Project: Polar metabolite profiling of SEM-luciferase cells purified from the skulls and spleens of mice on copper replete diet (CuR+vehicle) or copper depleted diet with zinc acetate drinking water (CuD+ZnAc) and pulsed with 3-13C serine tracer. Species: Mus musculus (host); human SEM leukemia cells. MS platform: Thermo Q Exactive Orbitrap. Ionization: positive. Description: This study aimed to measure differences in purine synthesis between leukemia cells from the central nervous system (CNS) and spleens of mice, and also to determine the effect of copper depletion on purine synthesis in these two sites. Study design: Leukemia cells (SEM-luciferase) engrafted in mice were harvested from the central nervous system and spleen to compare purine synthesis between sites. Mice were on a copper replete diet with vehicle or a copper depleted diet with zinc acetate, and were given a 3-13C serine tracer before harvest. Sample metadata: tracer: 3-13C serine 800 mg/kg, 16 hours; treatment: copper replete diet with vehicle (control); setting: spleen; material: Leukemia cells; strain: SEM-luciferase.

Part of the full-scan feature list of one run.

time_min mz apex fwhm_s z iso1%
5.45 205.117 1.6e5 46 - -
5.45 202.070 1.4e5 20 - -
5.45 299.150 1.2e5 15 - -
5.47 143.081 2.7e5 30 - -
5.47 370.313 1.2e5 15 - -
5.47 362.141 1.1e5 12 - -
5.49 176.127 5.1e5 29 - -
5.49 213.158 1.1e5 10 - -
5.49 232.077 1.1e5 7 - -
5.49 255.201 1.0e5 10 - -
5.51 192.049 1.1e6 20 - -
5.51 160.017 3.1e5 20 - -
5.53 396.373 1.4e5 39 - -
5.53 445.310 1.1e5 16 - -
5.55 125.090 1.7e5 30 - -
5.55 211.179 1.4e5 44 - -
5.55 420.296 1.2e5 45 - -
5.55 116.143 1.2e5 33 - -
5.57 152.056 8.3e5 18 1 10
5.57 115.050 1.5e5 43 - -
5.57 159.148 1.1e5 38 - -
5.57 433.306 1.0e5 9 - -
5.57 256.257 1.0e5 6 - -
5.59 233.072 1.6e6 6 - -
5.59 410.051 9.1e5 5 - -
5.59 383.074 8.1e5 6 - -
5.59 388.029 5.7e5 6 - -
5.59 428.059 5.2e5 7 - -
5.59 348.040 4.6e5 6 - -
5.59 174.039 3.9e5 17 - -
5.59 84.080 3.1e5 20 - -
5.59 366.048 3.0e5 9 - -
5.59 294.072 2.6e5 7 - -
5.59 257.069 1.7e5 15 - -
5.59 122.071 1.5e5 33 - -
5.59 146.044 1.5e5 28 - -
5.59 370.149 1.1e5 33 - -
5.59 113.071 1.1e5 7 - -
5.59 709.458 1.1e5 23 - -
5.61 136.042 2.0e5 41 - -
5.63 182.190 5.2e5 37 - -
5.63 168.076 2.9e5 61 - -
5.63 750.375 1.9e5 60 - -
5.63 118.094 1.7e5 21 - -
5.63 398.955 1.4e5 15 - -
5.63 112.095 1.2e5 14 - -
5.63 184.096 1.1e5 14 - -
5.65 119.016 7.2e5 41 - -
5.67 350.289 1.1e5 20 - -
5.69 126.127 2.6e5 14 - -
5.70 185.164 3.6e5 18 - -
5.70 621.950 1.5e5 15 - -
5.72 282.110 4.8e5 15 - -
5.72 134.117 3.0e5 16 - -
5.72 204.131 1.6e5 10 - -
5.72 466.879 1.5e5 29 - -
5.72 527.401 1.1e5 25 - -
5.76 146.117 1.0e6 12 - -
5.76 545.996 3.9e5 8 - -
5.76 514.025 1.9e5 17 - -
5.76 451.911 1.5e5 25 - -
5.76 171.089 1.4e5 22 - -
5.76 503.375 1.3e5 14 - -
5.76 846.876 1.2e5 12 - -
5.78 240.104 1.9e5 23 - -
5.78 780.497 1.7e5 22 - -
5.78 280.153 1.4e5 14 - -
5.78 290.231 1.4e5 43 - -
5.78 207.016 1.2e5 7 - -
5.78 156.101 1.1e5 20 - -
5.78 214.226 1.1e5 12 - -
5.78 830.877 1.0e5 20 - -
5.80 118.082 6.5e5 39 - -
5.80 286.024 2.9e5 31 - -
5.80 556.408 1.3e5 54 - -
5.80 142.122 1.2e5 21 - -
5.80 386.143 1.1e5 22 - -
5.82 159.112 3.8e5 49 - -
5.82 284.089 2.3e5 16 - -
5.82 96.080 1.7e5 24 - -
5.82 720.557 1.1e5 7 - -
5.84 179.125 2.7e5 56 - -
5.84 242.218 1.6e5 21 - -
5.84 200.183 1.6e5 56 - -
5.84 316.102 1.2e5 12 - -
5.84 382.323 1.2e5 6 - -
5.84 244.148 1.2e5 15 - -
5.84 95.060 1.1e5 23 - -
5.84 401.170 1.1e5 16 - -
5.84 152.034 1.1e5 28 - -
5.84 135.101 1.0e5 17 - -
5.86 73.084 4.3e5 21 - -
5.86 543.981 2.6e5 15 - -
5.86 192.074 1.9e5 23 - -
5.86 118.052 1.9e5 33 - -
5.86 166.071 1.8e5 40 - -
5.86 123.096 1.5e5 16 - -
5.86 203.061 1.2e5 13 - -
5.88 77.091 6.6e5 23 - -
5.88 116.036 4.4e5 7 - -
